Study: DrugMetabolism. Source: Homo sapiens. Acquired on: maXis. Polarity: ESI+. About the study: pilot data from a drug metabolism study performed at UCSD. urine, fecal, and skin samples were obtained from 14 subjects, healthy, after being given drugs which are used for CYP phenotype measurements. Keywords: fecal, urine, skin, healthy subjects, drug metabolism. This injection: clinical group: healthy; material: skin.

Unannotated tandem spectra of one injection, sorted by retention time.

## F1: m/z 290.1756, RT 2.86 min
290.176 [1000], 208.099 [113], 136.111 [52], 191.069 [49], 176.070 [18], 193.077 [12], 176.045 [9], 271.184 [8], 272.226 [8], 167.070 [6], 148.086 [6], 219.137 [6], 281.140 [6], 275.133 [6]

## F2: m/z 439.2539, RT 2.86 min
89.055 [1000], 144.075 [963], 133.084 [707], 437.251 [626], 177.110 [521], 188.103 [460], 166.088 [414], 210.116 [291], 439.260 [214], 199.128 [197], 102.062 [188], 134.090 [177], 155.096 [173], 122.063 [123]

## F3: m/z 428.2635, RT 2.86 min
133.083 [1000], 177.111 [778], 89.055 [652], 155.095 [278], 199.125 [218], 124.078 [200], 102.063 [189], 221.137 [119], 80.049 [101], 87.038 [92], 146.093 [82], 426.247 [82], 267.118 [69], 222.143 [62]

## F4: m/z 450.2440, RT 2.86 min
450.244 [1000], 133.082 [98], 89.056 [92], 447.235 [91], 448.244 [48], 177.113 [47], 447.737 [46], 155.098 [39], 439.255 [37], 144.076 [32], 439.756 [25], 210.116 [23], 448.743 [20], 188.104 [20]

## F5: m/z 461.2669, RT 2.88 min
133.083 [1000], 89.056 [929], 177.111 [742], 166.089 [726], 188.102 [686], 144.074 [536], 210.115 [292], 232.128 [146], 461.263 [146], 221.138 [101], 155.097 [99], 102.065 [97], 276.156 [89], 283.173 [86]

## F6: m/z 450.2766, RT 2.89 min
133.084 [1000], 89.056 [732], 177.112 [569], 155.096 [368], 124.079 [224], 221.138 [207], 80.050 [195], 146.091 [145], 102.062 [139], 87.041 [122], 199.118 [120], 166.087 [94], 243.149 [88], 164.103 [85]

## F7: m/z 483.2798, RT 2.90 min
89.056 [1000], 166.088 [956], 133.084 [892], 188.102 [861], 144.075 [671], 177.111 [551], 210.116 [417], 221.137 [333], 155.098 [230], 483.274 [230], 481.252 [201], 175.095 [185], 254.142 [176], 232.126 [175]

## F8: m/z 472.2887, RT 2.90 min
133.083 [1000], 89.055 [786], 177.109 [613], 155.097 [387], 199.124 [326], 124.079 [276], 221.135 [212], 102.064 [175], 80.049 [161], 469.275 [146], 243.155 [133], 146.092 [132], 469.244 [131], 87.039 [117]

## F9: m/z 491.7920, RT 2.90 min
89.055 [1000], 188.103 [827], 483.284 [658], 166.088 [598], 144.074 [587], 177.113 [476], 133.084 [470], 210.112 [274], 232.129 [228], 483.788 [228], 279.137 [226], 489.257 [220], 221.139 [215], 489.748 [207]

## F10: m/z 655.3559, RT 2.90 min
655.350 [1000], 652.339 [207], 89.054 [146], 133.082 [143], 652.844 [141], 177.112 [129], 337.104 [123], 644.863 [90], 653.345 [88], 338.108 [78], 337.197 [59], 326.197 [46], 325.198 [41], 283.172 [35]

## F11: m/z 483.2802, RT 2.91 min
89.056 [1000], 133.083 [844], 166.088 [792], 177.112 [445], 144.075 [388], 481.276 [387], 188.101 [366], 254.142 [351], 210.116 [346], 221.139 [302], 290.173 [245], 232.129 [230], 175.098 [159], 480.260 [154]

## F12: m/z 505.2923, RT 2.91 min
133.084 [1000], 89.056 [794], 166.089 [794], 177.110 [591], 188.101 [575], 144.075 [333], 221.138 [243], 232.129 [228], 210.114 [224], 243.151 [218], 505.290 [195], 155.098 [172], 503.249 [124], 254.146 [117]

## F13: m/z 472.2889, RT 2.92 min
133.083 [1000], 89.056 [735], 155.097 [483], 177.111 [403], 124.076 [299], 233.078 [297], 265.142 [284], 469.270 [250], 263.122 [186], 261.110 [179], 80.048 [177], 102.065 [170], 178.115 [165], 221.143 [163]

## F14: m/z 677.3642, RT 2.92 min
677.365 [1000], 674.356 [295], 365.136 [134], 177.112 [129], 89.056 [125], 674.857 [101], 133.083 [80], 221.139 [66], 337.106 [63], 675.359 [61], 666.378 [47], 393.205 [45], 675.858 [40], 175.094 [37]

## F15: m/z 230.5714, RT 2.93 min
105.029 [1000], 215.023 [440], 197.011 [398], 149.058 [291], 150.062 [247], 178.999 [241], 163.026 [177], 225.064 [158], 160.990 [151], 207.053 [146], 181.038 [122], 145.014 [118], 106.035 [66], 195.137 [45]

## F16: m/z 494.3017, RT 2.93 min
133.085 [1000], 89.056 [744], 301.096 [632], 177.112 [599], 303.030 [451], 124.079 [441], 155.097 [400], 199.122 [299], 459.133 [264], 285.066 [209], 305.025 [208], 149.059 [192], 221.134 [192], 102.064 [188]

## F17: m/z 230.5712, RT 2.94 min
105.030 [1000], 215.022 [377], 197.011 [377], 149.057 [271], 179.000 [240], 207.054 [195], 225.065 [174], 150.060 [161], 163.026 [159], 181.037 [129], 145.015 [108], 106.033 [88], 160.988 [82], 212.102 [35]

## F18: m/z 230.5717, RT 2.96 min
105.031 [1000], 197.013 [356], 179.000 [347], 215.021 [334], 149.058 [315], 207.054 [260], 163.026 [199], 150.060 [184], 225.069 [160], 160.988 [138], 181.036 [126], 106.033 [112], 145.016 [73], 208.054 [37]

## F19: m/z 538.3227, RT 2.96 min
133.084 [1000], 177.110 [690], 89.055 [647], 155.097 [442], 221.140 [366], 199.124 [341], 285.075 [282], 243.152 [196], 230.071 [192], 535.290 [163], 124.080 [133], 265.165 [125], 102.063 [115], 527.304 [98]

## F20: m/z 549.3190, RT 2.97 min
337.105 [1000], 133.083 [197], 89.056 [177], 338.110 [161], 166.090 [157], 177.110 [152], 188.102 [120], 233.078 [101], 144.074 [101], 549.317 [78], 210.115 [77], 221.137 [61], 254.146 [56], 232.129 [50]

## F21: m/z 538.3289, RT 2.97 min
133.084 [1000], 177.111 [747], 89.056 [613], 285.078 [500], 155.097 [271], 221.140 [197], 102.064 [185], 265.162 [176], 230.069 [161], 199.121 [157], 146.089 [146], 535.289 [142], 124.075 [135], 80.051 [112]

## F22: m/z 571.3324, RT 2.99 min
133.084 [1000], 188.102 [998], 89.055 [989], 144.073 [783], 177.110 [766], 365.138 [712], 221.140 [601], 166.089 [520], 232.128 [499], 210.118 [456], 569.303 [396], 254.140 [392], 571.338 [322], 569.346 [284]

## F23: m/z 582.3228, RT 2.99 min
582.323 [1000], 133.083 [225], 177.111 [153], 89.055 [144], 221.138 [100], 199.124 [83], 579.841 [76], 155.096 [58], 580.348 [57], 579.315 [55], 102.063 [51], 243.151 [37], 87.040 [35], 166.089 [35]

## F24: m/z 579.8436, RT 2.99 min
133.083 [1000], 89.056 [744], 177.110 [547], 221.137 [459], 579.838 [417], 199.123 [346], 155.098 [216], 102.064 [203], 571.831 [195], 337.102 [188], 571.326 [181], 243.151 [161], 144.074 [159], 166.089 [159]

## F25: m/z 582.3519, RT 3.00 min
133.084 [1000], 177.111 [909], 221.138 [543], 89.055 [515], 155.096 [226], 199.126 [211], 243.154 [193], 579.844 [162], 124.079 [151], 580.350 [142], 265.166 [113], 579.321 [103], 571.835 [100], 102.064 [99]

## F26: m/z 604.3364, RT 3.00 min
604.335 [1000], 601.859 [86], 602.363 [70], 601.330 [62], 133.085 [57], 177.112 [53], 188.103 [52], 593.345 [43], 166.088 [42], 89.055 [38], 144.076 [33], 232.131 [23], 593.858 [21], 124.079 [19]

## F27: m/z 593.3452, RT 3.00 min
177.109 [1000], 133.082 [957], 89.056 [869], 188.102 [792], 593.340 [568], 166.089 [555], 221.139 [555], 210.115 [531], 254.141 [495], 590.318 [404], 144.074 [400], 232.129 [292], 591.310 [273], 277.103 [262]

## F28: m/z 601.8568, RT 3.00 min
133.083 [1000], 601.860 [786], 89.055 [621], 177.112 [577], 593.348 [540], 166.089 [481], 221.137 [327], 155.099 [283], 599.377 [255], 600.309 [160], 590.872 [152], 309.191 [145], 599.325 [133], 146.093 [128]

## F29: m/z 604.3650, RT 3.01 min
133.084 [1000], 177.111 [857], 89.056 [591], 221.137 [539], 199.123 [309], 601.858 [297], 155.098 [287], 602.362 [252], 124.078 [170], 265.164 [167], 232.134 [147], 601.333 [135], 277.102 [130], 102.064 [110]

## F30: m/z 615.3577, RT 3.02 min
133.085 [1000], 89.054 [784], 276.155 [743], 144.076 [707], 166.090 [707], 188.104 [698], 177.113 [568], 298.169 [452], 283.169 [441], 254.142 [386], 611.821 [345], 277.108 [339], 210.116 [304], 155.099 [252]

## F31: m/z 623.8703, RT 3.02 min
622.029 [1000], 540.005 [29], 477.988 [15], 133.085 [14], 475.994 [14], 393.968 [12], 558.016 [11]

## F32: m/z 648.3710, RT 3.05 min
648.363 [1000], 337.106 [387], 133.084 [267], 177.109 [259], 89.055 [220], 221.137 [178], 243.151 [132], 646.385 [125], 199.123 [121], 645.353 [103], 87.038 [91], 338.108 [81], 155.098 [80], 645.887 [75]

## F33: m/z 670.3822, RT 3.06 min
670.376 [1000], 133.084 [187], 667.901 [161], 177.109 [132], 221.138 [128], 89.056 [113], 668.398 [103], 667.376 [78], 199.123 [68], 659.382 [51], 668.362 [44], 354.154 [41], 124.073 [40], 243.150 [34]

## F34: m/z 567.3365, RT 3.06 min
567.335 [1000], 565.363 [45], 184.073 [23], 565.278 [21], 354.153 [19], 177.110 [18], 564.376 [17], 565.196 [15], 249.141 [14], 359.149 [14], 435.129 [14], 316.133 [13], 184.047 [12], 353.199 [12]

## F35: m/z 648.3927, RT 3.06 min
337.105 [1000], 133.084 [237], 89.056 [193], 177.106 [193], 335.181 [133], 646.386 [125], 155.098 [109], 221.140 [101], 199.124 [97], 351.219 [84], 645.883 [78], 266.177 [60], 134.087 [59], 646.878 [59]

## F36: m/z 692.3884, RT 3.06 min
692.388 [1000], 689.897 [90], 690.395 [74], 133.084 [60], 89.055 [51], 177.112 [43], 681.400 [36], 188.103 [35], 221.138 [32], 144.073 [32], 351.214 [29], 690.330 [28], 175.093 [25], 681.895 [24]

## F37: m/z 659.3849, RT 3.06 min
181.049 [1000], 133.082 [297], 177.109 [265], 343.104 [248], 188.102 [224], 281.153 [207], 144.074 [191], 89.055 [166], 299.164 [150], 337.105 [142], 232.130 [120], 243.154 [120], 655.855 [120], 656.367 [106]

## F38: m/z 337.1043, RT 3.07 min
337.106 [1000], 335.184 [105], 291.156 [9], 317.194 [8], 307.152 [8], 236.122 [8], 275.093 [8], 231.053 [7], 233.113 [7], 144.075 [7], 137.025 [7], 209.048 [6], 251.185 [6], 330.663 [6]

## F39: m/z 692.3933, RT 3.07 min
692.390 [1000], 177.112 [192], 133.083 [144], 690.406 [107], 89.056 [89], 689.910 [79], 243.153 [68], 221.139 [67], 155.100 [62], 689.368 [61], 351.223 [58], 199.130 [55], 146.096 [50], 81.030 [48]

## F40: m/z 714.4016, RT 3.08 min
714.400 [1000], 711.921 [254], 712.422 [100], 711.396 [80], 133.085 [70], 369.224 [53], 89.055 [51], 175.102 [50], 199.119 [44], 188.106 [43], 387.214 [41], 403.158 [38], 254.132 [36], 109.064 [35]

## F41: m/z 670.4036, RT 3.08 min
177.113 [1000], 133.086 [583], 668.348 [475], 365.131 [468], 81.028 [410], 667.358 [396], 125.057 [381], 418.237 [374], 355.115 [367], 367.114 [367], 221.133 [360], 353.181 [331], 354.177 [331], 667.390 [324]

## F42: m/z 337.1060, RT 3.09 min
337.105 [1000], 335.183 [118], 260.094 [9], 219.088 [9], 265.094 [9], 236.128 [8], 149.056 [8], 321.171 [8], 107.043 [8], 251.092 [8], 177.001 [8], 319.152 [7], 173.043 [7], 318.214 [7]

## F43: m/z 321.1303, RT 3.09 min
321.130 [1000], 319.116 [115], 319.146 [107], 189.977 [37], 155.111 [36], 237.158 [31], 187.079 [31], 219.138 [27], 147.035 [22], 183.094 [22], 165.091 [21], 183.111 [21], 313.231 [20], 319.190 [20]

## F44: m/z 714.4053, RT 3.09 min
714.399 [1000], 133.085 [424], 89.055 [185], 712.428 [180], 221.137 [148], 365.218 [119], 131.082 [114], 149.057 [108], 711.931 [108], 297.111 [103], 485.221 [102], 486.230 [100], 177.109 [95], 576.258 [86]

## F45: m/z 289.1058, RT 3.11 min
289.104 [1000], 231.062 [140], 175.180 [48], 141.096 [47], 273.172 [44], 128.062 [35], 195.051 [35], 236.127 [34], 251.129 [34], 174.094 [32], 181.107 [31], 267.070 [30], 81.068 [30], 192.070 [28]

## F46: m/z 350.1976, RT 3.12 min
350.196 [1000], 149.057 [177], 183.099 [147], 211.097 [134], 290.215 [134], 229.079 [101], 162.044 [93], 348.212 [93], 97.064 [89], 211.131 [89], 155.101 [80], 159.106 [78], 81.066 [75], 102.939 [65]

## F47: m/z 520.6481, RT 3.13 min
133.084 [1000], 177.109 [710], 124.079 [379], 155.098 [368], 146.091 [364], 89.055 [362], 102.063 [292], 221.140 [243], 80.050 [177], 337.102 [161], 175.094 [159], 199.123 [158], 144.073 [150], 166.089 [140]

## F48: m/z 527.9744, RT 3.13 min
133.083 [1000], 525.297 [529], 177.111 [501], 89.056 [339], 188.101 [336], 221.138 [324], 144.075 [290], 526.281 [272], 525.260 [269], 232.128 [266], 168.102 [205], 166.090 [202], 87.039 [193], 526.321 [183]

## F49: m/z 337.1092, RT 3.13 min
337.106 [1000], 335.185 [121], 89.059 [19], 335.224 [17], 163.072 [14], 203.092 [13], 223.095 [11], 282.093 [11], 105.067 [10], 176.071 [10], 335.116 [10], 207.094 [10], 321.207 [10], 192.086 [10]

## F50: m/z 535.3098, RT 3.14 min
133.084 [1000], 89.056 [926], 155.098 [557], 177.111 [488], 533.279 [369], 199.125 [313], 124.078 [286], 166.090 [257], 221.135 [252], 232.129 [247], 146.093 [244], 188.099 [207], 204.770 [199], 357.248 [191]

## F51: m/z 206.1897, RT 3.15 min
206.188 [1000], 150.120 [140], 124.113 [127], 105.031 [77], 141.025 [68], 96.088 [63], 95.081 [55], 105.018 [48], 82.060 [45], 145.070 [43], 179.074 [43], 108.087 [41], 135.044 [41], 124.077 [39]

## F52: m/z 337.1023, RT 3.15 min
337.105 [1000], 335.184 [159], 335.222 [24], 165.101 [20], 335.140 [18], 335.088 [17], 102.066 [16], 292.152 [15], 310.209 [15], 105.036 [11], 251.117 [10], 124.080 [10], 147.112 [10], 320.148 [10]

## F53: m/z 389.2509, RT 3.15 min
389.251 [1000], 209.118 [25], 216.122 [23], 278.140 [20], 387.213 [19], 181.049 [18], 99.080 [16], 159.118 [16], 371.184 [16], 346.244 [15], 351.121 [15], 369.193 [15], 300.253 [14], 151.070 [14]

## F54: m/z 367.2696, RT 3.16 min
365.136 [1000], 365.188 [558], 117.087 [319], 365.226 [201], 225.111 [158], 175.132 [150], 249.146 [127], 183.103 [120], 123.039 [109], 147.117 [83], 149.096 [78], 201.062 [78], 250.106 [78], 350.199 [76]

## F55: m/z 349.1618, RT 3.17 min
349.164 [1000], 207.100 [41], 347.181 [32], 347.113 [26], 347.148 [21], 261.113 [16], 141.088 [16], 331.204 [14], 143.106 [14], 342.160 [13], 171.115 [12], 219.185 [12], 207.133 [12], 331.181 [11]

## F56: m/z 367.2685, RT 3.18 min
365.135 [1000], 365.191 [401], 365.229 [320], 365.278 [174], 350.208 [153], 275.198 [142], 117.084 [111], 237.039 [102], 291.221 [102], 151.101 [100], 268.165 [95], 181.122 [93], 287.210 [84], 123.075 [81]

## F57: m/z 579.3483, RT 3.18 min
579.345 [1000], 577.339 [829], 133.083 [741], 89.055 [692], 177.112 [494], 337.105 [474], 577.268 [334], 366.141 [314], 221.136 [299], 155.098 [288], 267.148 [276], 87.039 [238], 175.095 [233], 210.116 [215]

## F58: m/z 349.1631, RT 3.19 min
349.162 [1000], 347.113 [109], 347.191 [42], 321.097 [30], 305.188 [27], 347.162 [23], 332.192 [22], 333.208 [22], 309.078 [19], 347.082 [19], 244.100 [17], 329.253 [17], 328.169 [16], 218.139 [15]

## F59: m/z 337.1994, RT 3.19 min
337.198 [1000], 335.183 [229], 247.166 [35], 179.062 [25], 207.097 [24], 320.186 [24], 199.148 [22], 138.052 [22], 319.197 [19], 221.140 [18], 135.115 [17], 191.024 [17], 211.078 [17], 319.150 [17]

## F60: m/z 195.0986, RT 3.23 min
195.099 [1000], 177.143 [97], 105.032 [89], 179.102 [79], 85.058 [69], 193.091 [69], 137.094 [66], 143.088 [66], 149.999 [66], 177.117 [64], 133.100 [56], 191.987 [56], 136.079 [51], 142.998 [46]

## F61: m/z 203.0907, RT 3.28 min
157.048 [1000], 147.012 [147], 147.039 [125], 134.018 [86], 135.092 [86], 129.008 [83], 83.080 [80], 158.053 [72], 143.097 [66], 160.988 [66], 185.168 [66], 171.069 [64], 76.071 [61], 115.136 [61]

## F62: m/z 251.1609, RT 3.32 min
251.162 [1000], 244.118 [45], 230.094 [42], 93.066 [29], 207.103 [28], 185.088 [22], 207.155 [22], 109.022 [22], 127.103 [22], 135.069 [22], 117.087 [21], 83.045 [20], 125.060 [20], 233.104 [20]

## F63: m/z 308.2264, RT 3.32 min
308.225 [1000], 291.198 [39], 289.176 [33], 168.066 [33], 109.060 [27], 149.090 [26], 238.105 [23], 293.187 [22], 273.170 [22], 306.163 [20], 119.082 [20], 190.093 [19], 193.038 [18], 306.246 [18]

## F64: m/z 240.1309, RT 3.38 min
163.074 [1000], 105.030 [205], 164.077 [106], 106.034 [21]

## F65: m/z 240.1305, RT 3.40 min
163.074 [1000], 105.030 [193], 164.077 [105], 117.087 [27], 106.033 [15]

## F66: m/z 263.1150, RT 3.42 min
261.109 [1000], 263.115 [287], 253.011 [14]

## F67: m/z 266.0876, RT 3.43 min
253.015 [1000], 105.032 [562], 207.034 [303], 212.984 [263], 163.077 [259], 200.983 [189], 229.980 [158], 247.097 [141], 254.013 [125], 264.122 [125], 222.996 [108], 264.153 [108], 171.026 [98], 194.963 [91]

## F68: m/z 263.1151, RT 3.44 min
261.109 [1000], 263.117 [257], 105.032 [12]

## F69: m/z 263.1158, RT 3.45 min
261.110 [1000], 263.115 [388], 182.117 [24]

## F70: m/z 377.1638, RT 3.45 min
258.101 [1000], 206.088 [77], 197.084 [58], 375.215 [47], 260.102 [37], 160.990 [33], 277.075 [30], 375.177 [29], 167.105 [28], 109.062 [26], 344.135 [24], 145.062 [23], 347.200 [22], 123.112 [22]

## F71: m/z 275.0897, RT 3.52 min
275.087 [1000], 171.042 [139], 215.178 [129], 213.096 [93], 157.049 [90], 227.147 [90], 248.132 [90], 183.084 [85], 193.081 [85], 241.192 [85], 107.082 [82], 139.109 [82], 171.078 [82], 234.073 [77]

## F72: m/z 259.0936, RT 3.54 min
259.095 [1000]

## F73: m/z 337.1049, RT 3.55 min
337.105 [1000], 335.220 [149], 335.180 [31], 233.152 [20], 179.005 [18], 319.235 [17], 317.137 [16], 214.126 [15], 166.083 [14], 97.064 [13], 150.053 [13], 133.102 [13], 177.088 [13], 149.121 [12]

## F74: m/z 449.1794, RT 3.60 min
449.178 [1000], 447.268 [94], 447.241 [64], 241.145 [44], 133.064 [36], 227.126 [33], 429.245 [33], 245.139 [26], 414.224 [22], 447.326 [21], 171.126 [21], 333.207 [19], 446.200 [18], 447.148 [18]

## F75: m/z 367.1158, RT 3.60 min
365.134 [1000], 367.116 [925], 365.229 [311], 365.202 [246], 365.173 [126], 365.278 [88], 167.107 [86], 141.025 [77], 253.968 [68], 292.141 [61], 134.101 [60], 155.070 [60], 287.082 [60], 163.085 [58]

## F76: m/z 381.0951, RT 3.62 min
381.096 [1000], 233.078 [313], 379.209 [130], 379.299 [66], 379.252 [46], 193.121 [37], 157.097 [37], 173.132 [32], 177.045 [31], 278.081 [31], 345.242 [30], 259.183 [30], 279.126 [27], 351.173 [27]

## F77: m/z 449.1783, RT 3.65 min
449.179 [1000], 149.058 [513], 149.022 [141], 193.085 [105], 447.235 [73], 89.055 [66], 447.274 [66], 333.095 [57], 105.031 [38], 446.276 [38], 150.064 [34], 229.065 [30], 237.079 [30], 205.090 [25]

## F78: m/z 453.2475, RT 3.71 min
453.244 [1000], 451.266 [439], 149.057 [131], 285.023 [120], 227.125 [116], 185.077 [104], 159.115 [98], 261.107 [94], 435.240 [92], 435.285 [92], 123.040 [86], 129.084 [86], 111.078 [80], 303.124 [78]

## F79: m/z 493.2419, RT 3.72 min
493.241 [1000], 491.299 [153], 89.054 [24], 227.130 [22], 265.154 [19], 279.150 [19], 149.097 [18], 280.148 [18], 191.069 [17], 147.098 [16], 194.086 [16], 287.160 [16], 257.169 [16], 490.328 [16]

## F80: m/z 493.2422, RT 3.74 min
493.241 [1000], 491.305 [213], 491.260 [126], 491.196 [64], 357.137 [45], 227.148 [42], 331.230 [42], 249.147 [41], 427.724 [41], 101.057 [39], 133.082 [37], 475.345 [37], 490.278 [36], 143.105 [33]

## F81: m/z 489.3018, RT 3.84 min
489.302 [1000], 487.290 [195], 158.089 [87], 89.054 [84], 331.149 [79], 127.111 [73], 144.092 [73], 165.084 [64], 486.230 [64], 123.049 [61], 415.269 [61], 188.100 [56], 329.160 [56], 143.103 [55]

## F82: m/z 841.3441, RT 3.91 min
841.344 [1000], 781.323 [217], 721.295 [75], 782.327 [72], 839.471 [62], 221.133 [49], 783.327 [34], 722.303 [32], 839.527 [27], 195.111 [26], 481.214 [26], 181.103 [25], 279.171 [24], 838.443 [24]

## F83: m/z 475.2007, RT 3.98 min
163.073 [1000], 473.303 [656], 268.260 [427], 149.059 [389], 149.021 [323], 473.260 [306], 415.182 [236], 117.088 [231], 355.166 [168], 193.086 [161], 472.258 [158], 161.035 [135], 341.105 [127], 295.120 [120]

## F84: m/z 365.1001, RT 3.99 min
365.099 [1000], 180.988 [141], 241.146 [87], 237.049 [67], 198.997 [67], 255.062 [54], 105.032 [47], 293.119 [45], 211.090 [35], 311.157 [33], 90.088 [32], 311.129 [30], 162.980 [28], 265.206 [27]

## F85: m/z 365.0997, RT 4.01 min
365.102 [1000], 180.988 [464], 198.999 [163], 255.060 [151], 152.993 [115], 363.219 [113], 162.977 [92], 237.052 [90], 311.128 [83], 149.057 [72], 256.077 [62], 181.993 [61], 307.239 [57], 134.979 [56]

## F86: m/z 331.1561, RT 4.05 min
148.985 [1000], 148.058 [423], 331.156 [179], 166.997 [136], 130.047 [129], 183.171 [66], 149.991 [52], 296.231 [49], 135.119 [46], 149.059 [45], 211.205 [44], 266.204 [44], 149.132 [42], 212.200 [39]

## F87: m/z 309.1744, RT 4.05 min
183.174 [1000], 291.197 [553], 109.096 [390], 95.081 [207], 81.063 [180], 290.211 [174], 207.141 [163], 245.191 [163], 179.108 [161], 292.192 [161], 307.192 [155], 85.094 [150], 85.058 [144], 273.190 [144]

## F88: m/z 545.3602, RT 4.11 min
545.353 [1000], 89.056 [610], 103.074 [341], 147.100 [341], 194.127 [325], 133.090 [261], 163.073 [257], 177.109 [257], 180.101 [257], 373.214 [233], 533.329 [201], 213.113 [197], 489.315 [193], 224.134 [181]

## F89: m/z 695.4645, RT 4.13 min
381.133 [1000], 147.099 [764], 133.082 [449], 693.463 [444], 249.168 [384], 103.073 [357], 335.225 [324], 692.420 [301], 337.106 [278], 693.382 [264], 161.116 [208], 117.085 [204], 390.201 [194], 293.189 [190]

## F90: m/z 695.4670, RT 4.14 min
379.116 [1000], 381.133 [653], 337.105 [389], 693.417 [241], 133.085 [214], 389.193 [186], 380.119 [178], 147.102 [164], 693.366 [137], 293.210 [131], 382.134 [131], 235.155 [109], 692.403 [107], 191.132 [101]

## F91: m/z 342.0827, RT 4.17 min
149.058 [1000], 105.030 [780], 283.026 [723], 342.084 [159], 239.000 [138], 265.015 [119], 340.115 [105], 284.028 [93], 106.034 [86], 150.061 [73], 212.984 [59], 163.072 [56], 281.034 [49], 182.971 [48]
